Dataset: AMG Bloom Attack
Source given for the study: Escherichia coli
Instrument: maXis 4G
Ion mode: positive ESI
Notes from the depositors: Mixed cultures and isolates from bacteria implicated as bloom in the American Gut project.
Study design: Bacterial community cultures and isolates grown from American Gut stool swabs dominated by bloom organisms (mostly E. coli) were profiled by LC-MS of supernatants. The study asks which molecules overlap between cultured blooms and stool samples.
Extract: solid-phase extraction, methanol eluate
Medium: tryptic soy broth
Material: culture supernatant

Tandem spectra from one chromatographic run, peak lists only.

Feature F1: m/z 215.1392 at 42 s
86.097(40)
129.105(10)
130.050(16)
141.103(37)
141.136(12)
169.134(100)
170.137(14)
187.144(20)
197.129(38)
215.142(78)

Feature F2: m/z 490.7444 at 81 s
110.071(11)
116.069(14)
129.101(10)
244.129(7)
245.130(5)
261.123(5)
341.182(6)
360.687(100)
361.188(44)
361.690(8)

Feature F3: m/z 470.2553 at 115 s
123.090(7)
147.076(10)
153.140(5)
181.134(23)
199.088(11)
209.126(12)
227.084(17)
229.098(6)
244.128(100)
245.132(14)

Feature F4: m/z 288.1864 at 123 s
86.094(100)
87.098(4)
118.084(8)
129.099(8)
143.115(6)
157.094(2)
171.110(23)
172.112(2)
175.104(25)
288.187(8)

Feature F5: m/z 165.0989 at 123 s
118.942(1)
120.078(2)
121.080(1)
122.081(19)
123.088(22)
136.102(1)
136.950(1)
139.121(3)
147.093(3)
165.098(100)

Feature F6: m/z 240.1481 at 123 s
84.044(25)
86.095(100)
110.068(69)
111.070(14)
166.056(44)
178.132(15)
197.125(10)
229.151(11)
234.118(17)
235.114(27)

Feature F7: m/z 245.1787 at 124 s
84.037(4)
86.093(100)
87.097(8)
120.076(8)
130.045(11)
154.071(2)
198.125(4)
199.179(2)
217.130(3)
243.121(2)

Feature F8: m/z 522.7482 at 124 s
84.078(41)
86.093(100)
129.098(45)
148.054(21)
185.085(19)
240.129(21)
242.144(23)
288.185(18)
332.134(97)
333.137(28)

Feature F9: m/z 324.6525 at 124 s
84.078(12)
86.094(76)
116.067(100)
183.144(51)
185.160(62)
188.066(11)
211.138(54)
213.153(34)
229.148(18)
302.139(25)

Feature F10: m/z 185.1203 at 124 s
86.093(39)
112.107(13)
114.086(3)
128.054(1)
140.101(13)
141.110(1)
156.114(1)
157.100(1)
157.126(17)
185.120(100)

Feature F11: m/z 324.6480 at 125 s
86.092(64)
116.065(100)
129.097(24)
130.059(17)
183.141(74)
185.157(58)
211.135(62)
213.150(47)
271.131(15)
302.136(26)

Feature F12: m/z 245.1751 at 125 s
84.074(5)
86.092(100)
98.057(7)
110.067(6)
120.074(26)
130.043(17)
212.131(5)
217.125(10)
226.079(5)
228.092(7)

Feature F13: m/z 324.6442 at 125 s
86.091(40)
116.063(100)
130.058(14)
138.047(19)
183.138(73)
185.154(73)
211.132(59)
213.148(39)
229.142(21)
302.134(28)

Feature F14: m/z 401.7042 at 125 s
84.076(58)
129.095(39)
136.066(28)
143.111(16)
147.069(29)
227.090(15)
244.115(100)
299.193(20)
316.656(21)
372.203(12)

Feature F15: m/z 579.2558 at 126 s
110.065(34)
155.083(23)
217.106(36)
229.142(39)
266.111(26)
314.153(100)
350.119(26)
419.697(26)
576.266(42)
576.769(29)

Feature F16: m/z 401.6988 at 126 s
84.075(52)
86.089(14)
129.093(30)
136.066(34)
147.065(38)
227.086(16)
233.111(12)
244.113(100)
299.188(21)
396.233(14)

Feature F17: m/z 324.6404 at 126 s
86.090(59)
116.062(100)
138.044(15)
159.081(20)
183.138(70)
185.152(55)
211.128(65)
213.144(32)
229.140(14)
302.131(40)

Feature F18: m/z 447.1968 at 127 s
86.090(58)
104.046(46)
183.137(37)
201.091(19)
211.130(22)
219.120(24)
229.084(35)
316.166(61)
342.161(55)
447.197(100)

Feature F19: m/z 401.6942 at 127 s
84.074(33)
129.091(15)
136.065(21)
147.064(28)
227.084(18)
244.109(100)
245.111(13)
261.104(11)
299.183(23)
396.228(12)

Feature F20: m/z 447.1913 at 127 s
86.089(70)
104.044(49)
183.134(41)
201.089(20)
211.127(28)
219.116(16)
229.083(44)
316.161(75)
342.157(56)
447.191(100)

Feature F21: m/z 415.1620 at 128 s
86.090(9)
110.063(7)
119.039(7)
136.064(100)
137.067(7)
227.095(23)
239.079(11)
244.118(14)
379.177(7)
407.171(12)

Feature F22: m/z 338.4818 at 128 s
84.073(37)
110.061(90)
120.069(16)
129.090(27)
130.073(14)
147.099(22)
226.108(19)
240.103(16)
244.143(100)
298.128(15)

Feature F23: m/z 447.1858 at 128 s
86.088(41)
104.043(39)
183.131(33)
201.086(22)
211.124(26)
219.115(21)
229.081(34)
316.157(78)
342.154(48)
447.187(100)

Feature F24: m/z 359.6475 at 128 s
86.089(19)
104.043(18)
106.040(54)
183.106(18)
188.076(51)
200.133(22)
202.073(32)
272.109(100)
293.136(18)
315.149(63)

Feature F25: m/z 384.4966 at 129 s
84.035(38)
110.059(100)
167.064(41)
196.040(35)
217.097(43)
244.140(96)
266.097(41)
286.146(41)
315.119(47)
363.140(81)

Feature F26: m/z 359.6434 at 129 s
84.071(20)
86.087(36)
106.038(52)
112.075(25)
183.104(24)
188.073(56)
200.130(39)
202.071(29)
272.106(100)
315.146(81)

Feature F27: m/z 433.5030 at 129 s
84.035(16)
86.087(20)
101.060(16)
110.059(34)
217.096(39)
221.080(23)
285.072(18)
296.130(15)
314.137(18)
388.129(100)

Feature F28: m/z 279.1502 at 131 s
84.034(7)
84.070(34)
86.085(25)
116.055(100)
117.059(5)
129.085(73)
183.126(5)
212.114(5)
230.120(29)
256.133(9)

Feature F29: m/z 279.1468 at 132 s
84.032(6)
84.069(23)
86.084(21)
116.054(100)
117.056(5)
129.084(46)
185.137(6)
208.132(6)
230.118(30)
256.129(11)

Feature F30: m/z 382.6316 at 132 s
84.032(21)
110.055(21)
147.092(17)
167.058(41)
195.049(28)
196.033(28)
217.101(23)
244.131(100)
259.037(30)
363.126(17)

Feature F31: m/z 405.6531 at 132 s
91.041(11)
119.032(10)
120.064(8)
129.084(15)
136.056(100)
147.023(12)
147.055(12)
181.072(11)
244.094(38)
391.142(7)

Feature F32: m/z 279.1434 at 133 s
84.031(7)
84.067(29)
86.083(32)
116.052(100)
120.062(9)
129.082(64)
197.135(5)
230.114(27)
256.125(10)
270.142(7)

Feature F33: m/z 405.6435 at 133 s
120.061(8)
129.081(13)
130.028(7)
136.053(100)
137.057(8)
147.020(10)
147.052(12)
181.067(14)
244.089(43)
245.091(7)

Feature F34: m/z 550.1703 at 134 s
86.082(13)
110.052(57)
137.048(20)
165.038(16)
193.029(12)
227.077(21)
234.070(18)
532.163(100)
533.164(31)
550.171(48)

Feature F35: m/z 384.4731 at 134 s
84.030(38)
86.082(34)
101.053(29)
110.053(100)
155.067(39)
167.054(35)
244.126(50)
266.081(38)
315.100(32)
363.117(70)

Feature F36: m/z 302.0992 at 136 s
84.027(25)
84.063(17)
86.079(100)
129.077(17)
130.023(30)
136.048(25)
183.076(20)
187.070(19)
197.088(37)
244.080(23)

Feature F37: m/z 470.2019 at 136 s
86.079(29)
130.023(16)
147.046(29)
183.112(34)
211.101(29)
260.107(13)
302.109(20)
339.171(13)
357.140(43)
470.201(100)

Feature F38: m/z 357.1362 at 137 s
84.026(53)
84.062(38)
86.078(93)
102.032(27)
115.062(20)
129.074(100)
130.023(28)
148.028(83)
226.070(83)
339.130(30)

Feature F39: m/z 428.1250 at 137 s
84.026(24)
86.077(43)
101.048(22)
110.047(66)
166.026(18)
217.071(50)
269.050(47)
296.099(24)
314.105(22)
380.090(100)

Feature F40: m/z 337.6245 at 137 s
84.063(41)
86.078(22)
116.045(100)
120.054(24)
129.074(34)
136.046(50)
143.087(53)
233.080(22)
244.076(70)
299.144(29)

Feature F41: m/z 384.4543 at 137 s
84.026(34)
84.062(27)
86.078(43)
110.047(100)
155.057(39)
217.073(32)
266.067(30)
296.095(31)
315.084(50)
363.099(80)

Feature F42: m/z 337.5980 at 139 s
130.019(15)
136.042(11)
143.083(70)
147.041(19)
171.071(15)
227.048(11)
233.072(19)
244.071(100)
245.074(9)
261.061(15)

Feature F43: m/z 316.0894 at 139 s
84.024(15)
104.027(16)
112.060(16)
129.071(20)
130.018(15)
183.081(15)
188.049(22)
200.103(21)
229.100(31)
272.070(100)

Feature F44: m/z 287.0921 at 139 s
112.060(14)
116.042(100)
120.051(17)
127.056(12)
142.063(41)
155.044(7)
169.068(11)
186.090(17)
214.078(64)
215.081(7)

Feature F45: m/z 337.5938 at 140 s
130.017(14)
136.041(12)
143.082(75)
147.039(19)
171.069(16)
227.045(13)
233.069(19)
244.067(100)
245.071(11)
261.058(15)

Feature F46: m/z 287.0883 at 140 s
112.059(17)
113.043(10)
116.041(100)
120.049(18)
127.054(20)
142.062(46)
169.065(14)
186.089(19)
197.055(8)
214.076(70)

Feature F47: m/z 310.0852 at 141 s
84.058(14)
104.025(74)
120.049(15)
129.068(10)
130.051(10)
147.074(16)
217.076(15)
244.101(100)
245.066(13)
245.098(10)

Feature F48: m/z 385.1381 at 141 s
86.072(6)
127.051(10)
155.039(12)
169.087(4)
215.080(100)
216.082(10)
268.092(5)
272.085(38)
273.088(4)
385.138(11)

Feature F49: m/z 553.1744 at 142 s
86.071(4)
130.012(7)
147.034(16)
183.096(12)
211.083(13)
244.059(100)
245.045(19)
310.123(6)
343.099(6)
553.175(68)

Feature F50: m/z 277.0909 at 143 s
84.019(48)
86.071(76)
130.013(53)
147.034(23)
169.085(27)
183.097(41)
197.072(18)
211.083(100)
227.036(26)
244.059(70)

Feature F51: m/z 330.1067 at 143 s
86.071(25)
104.022(10)
128.070(100)
129.071(10)
171.099(9)
185.075(13)
195.057(17)
213.062(35)
217.055(32)
330.106(20)

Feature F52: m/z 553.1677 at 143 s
120.044(7)
130.010(7)
136.034(7)
147.032(19)
183.094(12)
211.081(13)
244.056(100)
245.041(32)
343.093(6)
553.168(74)

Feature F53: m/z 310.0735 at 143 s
84.056(17)
104.021(78)
120.044(16)
129.063(10)
130.046(10)
147.069(16)
217.067(18)
244.092(100)
245.058(11)
245.074(12)

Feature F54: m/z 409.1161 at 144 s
83.034(14)
86.069(15)
139.079(67)
153.055(5)
167.065(46)
195.051(100)
196.054(11)
199.118(11)
215.072(30)
298.083(7)

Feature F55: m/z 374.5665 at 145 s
104.019(9)
147.065(13)
167.027(60)
185.032(29)
215.015(11)
217.063(15)
226.082(8)
233.019(40)
244.086(100)
245.067(13)

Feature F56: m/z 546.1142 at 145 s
116.033(17)
136.031(20)
143.071(9)
233.052(43)
261.038(84)
262.040(12)
268.078(15)
279.042(10)
376.064(100)
377.067(23)

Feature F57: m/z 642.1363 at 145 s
115.049(11)
198.059(12)
226.045(27)
229.042(4)
355.045(11)
357.060(6)
472.086(100)
473.089(22)
525.096(11)
642.136(15)

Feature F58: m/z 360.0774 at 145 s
86.067(19)
104.019(17)
116.033(12)
200.074(14)
201.039(15)
217.063(24)
229.026(13)
229.080(100)
245.049(16)
360.077(32)

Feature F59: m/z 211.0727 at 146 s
86.067(12)
98.027(4)
114.052(3)
138.081(4)
153.014(2)
154.021(11)
155.101(4)
183.088(12)
195.027(3)
211.072(100)

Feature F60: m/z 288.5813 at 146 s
86.067(26)
110.034(100)
111.037(4)
116.031(77)
117.034(5)
161.055(5)
178.074(27)
223.080(40)
251.065(49)
252.068(6)

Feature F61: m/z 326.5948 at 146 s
86.067(38)
130.005(14)
147.026(23)
169.076(23)
185.102(44)
197.062(16)
213.087(19)
227.026(15)
244.047(100)
310.107(14)

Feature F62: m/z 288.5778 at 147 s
86.066(30)
110.032(100)
111.035(6)
116.030(76)
138.017(5)
178.072(25)
223.077(46)
224.080(5)
251.063(51)
252.064(6)

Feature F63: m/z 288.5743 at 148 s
86.065(25)
110.031(100)
111.034(5)
116.028(76)
117.031(4)
178.069(24)
223.074(41)
224.077(4)
251.060(48)
252.060(6)

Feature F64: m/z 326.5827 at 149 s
86.064(34)
130.001(13)
147.021(23)
169.070(22)
185.096(42)
197.055(17)
213.080(16)
227.017(17)
244.038(100)
310.096(14)

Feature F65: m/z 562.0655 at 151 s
104.010(12)
130.033(10)
175.037(8)
185.018(11)
203.022(8)
229.063(100)
230.066(12)
316.007(9)
360.050(13)
562.066(3)

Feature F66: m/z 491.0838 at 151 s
120.031(3)
136.019(28)
137.023(2)
229.060(100)
230.063(11)
235.047(10)
263.030(5)
344.039(4)

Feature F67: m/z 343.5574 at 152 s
112.039(15)
142.037(32)
156.029(17)
169.037(18)
186.056(14)
197.020(10)
214.040(38)
229.058(100)
230.060(11)
311.051(10)

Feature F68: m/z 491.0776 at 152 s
120.029(6)
136.018(26)
217.041(3)
229.058(100)
230.060(11)
235.045(10)
245.025(16)
246.028(3)
263.026(5)
344.036(6)

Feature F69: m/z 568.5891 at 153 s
86.058(6)
115.036(5)
129.046(9)
198.038(6)
212.994(9)
226.020(22)
230.013(100)
231.015(11)
339.054(8)
468.042(6)

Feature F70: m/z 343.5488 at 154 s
86.058(15)
112.036(14)
116.018(15)
127.029(16)
142.033(44)
156.024(19)
169.032(24)
186.051(18)
214.035(42)
229.052(100)

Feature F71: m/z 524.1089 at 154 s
86.057(13)
116.018(27)
169.057(70)
185.082(24)
197.040(100)
213.064(20)
310.074(39)
312.052(98)
313.055(15)
409.097(31)

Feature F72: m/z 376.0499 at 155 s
86.056(8)
120.025(35)
217.033(22)
229.049(100)
230.053(10)
244.016(3)
245.015(22)
246.018(3)
279.044(3)
376.050(32)

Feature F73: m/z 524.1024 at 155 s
86.057(18)
116.016(31)
169.055(79)
185.080(19)
197.038(100)
213.062(23)
310.070(42)
312.048(91)
313.051(15)
409.092(27)

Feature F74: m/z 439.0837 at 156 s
86.055(29)
116.015(17)
183.062(46)
211.044(100)
212.046(11)
229.046(33)
324.075(58)
325.077(10)
326.053(32)
439.084(68)

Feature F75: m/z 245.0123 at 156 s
98.013(13)
103.005(2)
120.024(57)
121.026(4)
152.994(5)
154.000(40)
155.003(4)
172.031(4)
217.031(9)
245.012(100)

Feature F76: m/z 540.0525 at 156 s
86.055(17)
155.044(12)
183.062(12)
200.045(71)
201.047(7)
215.038(100)
216.040(11)
228.027(19)
308.051(9)
316.036(7)

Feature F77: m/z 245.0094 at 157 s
98.011(9)
120.022(48)
121.023(4)
130.985(2)
152.990(6)
153.998(40)
155.001(3)
172.029(7)
217.028(8)
245.009(100)

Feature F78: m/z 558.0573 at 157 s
125.993(2)
171.066(4)
199.048(3)
263.011(30)
264.014(5)
296.053(2)
360.017(100)
361.019(23)
362.022(2)

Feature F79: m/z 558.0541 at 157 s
171.065(3)
199.047(3)
263.010(20)
264.012(3)
296.052(2)
360.015(100)
361.017(23)
362.020(2)

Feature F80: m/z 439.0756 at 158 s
86.054(38)
116.013(24)
183.059(48)
211.040(100)
212.043(10)
229.042(40)
324.069(57)
325.073(8)
326.047(40)
439.076(72)

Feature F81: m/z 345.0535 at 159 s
86.054(28)
110.017(100)
116.014(35)
178.047(31)
183.060(8)
223.047(53)
229.043(72)
230.045(8)
251.028(93)
252.029(9)

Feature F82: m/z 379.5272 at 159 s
102.005(52)
118.029(100)
120.023(37)
143.050(62)
171.031(52)
217.030(97)
226.994(55)
245.012(80)
268.038(50)
344.019(88)

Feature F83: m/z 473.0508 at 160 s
120.023(6)
183.061(3)
217.030(17)
218.032(2)
229.046(100)
230.049(12)
245.012(13)
246.014(2)
376.044(7)
473.053(7)

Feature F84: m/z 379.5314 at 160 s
102.007(38)
118.031(100)
120.024(33)
143.051(54)
171.033(40)
217.033(75)
226.997(43)
245.014(72)
268.039(37)
344.020(66)

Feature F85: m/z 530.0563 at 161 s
120.026(6)
127.028(19)
155.011(22)
229.051(100)
230.053(13)
274.030(4)
302.013(13)
376.052(9)
399.021(4)
530.056(15)

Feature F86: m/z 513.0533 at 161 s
84.006(8)
120.026(24)
171.071(29)
195.024(8)
199.053(15)
217.035(20)
245.002(100)
246.006(11)
342.025(13)
455.058(13)

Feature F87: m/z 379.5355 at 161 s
102.008(54)
118.033(100)
143.053(44)
171.036(52)
217.035(75)
226.999(53)
229.015(45)
245.016(93)
268.044(62)
344.028(83)

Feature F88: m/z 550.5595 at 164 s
136.018(28)
155.016(17)
183.072(10)
217.041(14)
230.016(100)
231.017(12)
235.045(16)
245.025(11)
337.081(12)
365.065(19)

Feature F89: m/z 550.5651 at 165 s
136.019(33)
155.017(21)
183.072(12)
217.044(19)
230.018(100)
231.018(11)
235.047(16)
245.027(11)
337.085(12)
365.069(21)

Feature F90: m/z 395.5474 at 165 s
86.061(31)
116.022(38)
120.031(79)
136.018(94)
145.017(50)
217.042(30)
229.002(36)
229.061(100)
245.029(35)
261.014(35)

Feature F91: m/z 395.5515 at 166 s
86.061(71)
116.024(54)
120.032(74)
136.020(98)
145.018(35)
202.997(28)
217.007(35)
217.047(61)
229.062(100)
261.017(28)

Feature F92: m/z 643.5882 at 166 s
86.061(19)
120.032(23)
178.061(19)
180.006(21)
203.993(22)
216.035(21)
227.010(29)
229.061(19)
344.044(100)
583.091(38)

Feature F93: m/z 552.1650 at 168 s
86.063(19)
183.079(28)
211.064(36)
229.067(100)
230.025(11)
230.071(14)
324.104(25)
342.106(11)
439.126(10)
552.165(80)

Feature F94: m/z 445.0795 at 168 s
120.037(15)
136.025(100)
155.024(22)
217.053(30)
229.070(64)
235.057(63)
245.037(22)
263.043(19)
383.087(62)
399.054(36)

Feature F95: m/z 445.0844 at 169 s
136.027(100)
155.025(24)
217.056(25)
229.072(64)
235.060(70)
245.039(20)
263.045(17)
286.073(13)
383.091(57)
399.060(30)

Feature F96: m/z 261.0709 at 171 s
86.066(22)
112.997(6)
114.051(5)
120.039(100)
121.043(8)
188.080(11)
216.066(20)
233.085(21)
234.087(5)
261.071(93)

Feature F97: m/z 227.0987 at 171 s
86.066(53)
98.060(5)
114.053(20)
153.998(5)
154.109(19)
182.090(22)
183.025(5)
199.117(10)
220.070(4)
227.099(100)

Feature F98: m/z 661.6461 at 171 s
86.067(26)
120.040(16)
192.049(24)
229.077(22)
230.036(12)
244.046(18)
245.030(100)
298.075(16)
496.144(19)
583.125(12)

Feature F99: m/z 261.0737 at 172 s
86.067(22)
112.999(13)
114.052(14)
120.041(100)
121.046(10)
188.081(26)
216.067(10)
233.088(20)
234.090(11)
261.073(82)

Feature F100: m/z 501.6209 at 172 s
86.068(45)
120.040(23)
136.030(65)
155.030(26)
185.104(49)
213.089(45)
217.062(25)
229.080(100)
230.084(20)
383.105(62)
